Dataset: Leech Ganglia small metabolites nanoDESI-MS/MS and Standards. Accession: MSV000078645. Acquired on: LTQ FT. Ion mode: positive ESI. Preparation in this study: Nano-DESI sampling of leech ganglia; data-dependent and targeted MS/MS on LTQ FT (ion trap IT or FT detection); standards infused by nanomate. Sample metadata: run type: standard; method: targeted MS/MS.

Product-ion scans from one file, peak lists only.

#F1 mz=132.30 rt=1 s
mz:114.75 ab:1.000, mz:116.87 ab:0.800, mz:104.94 ab:0.266, mz:116.09 ab:0.103, mz:91.00 ab:0.022, mz:117.91 ab:0.016

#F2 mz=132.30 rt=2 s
mz:114.98 ab:1.000, mz:116.83 ab:0.606, mz:104.94 ab:0.203, mz:117.97 ab:0.036, mz:116.05 ab:0.024

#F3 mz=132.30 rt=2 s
mz:114.84 ab:1.000, mz:116.88 ab:0.387, mz:104.95 ab:0.211, mz:116.13 ab:0.045, mz:91.08 ab:0.037

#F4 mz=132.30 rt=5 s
mz:114.95 ab:1.000, mz:116.89 ab:0.430, mz:90.87 ab:0.108, mz:104.81 ab:0.076

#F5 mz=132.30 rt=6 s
mz:114.90 ab:1.000, mz:116.90 ab:0.273, mz:105.01 ab:0.113, mz:115.49 ab:0.041

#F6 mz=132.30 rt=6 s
mz:114.96 ab:1.000, mz:116.91 ab:0.373, mz:104.94 ab:0.163, mz:116.00 ab:0.038, mz:90.70 ab:0.026

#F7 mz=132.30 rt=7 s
mz:114.82 ab:1.000, mz:116.85 ab:0.188, mz:104.87 ab:0.187, mz:115.37 ab:0.016
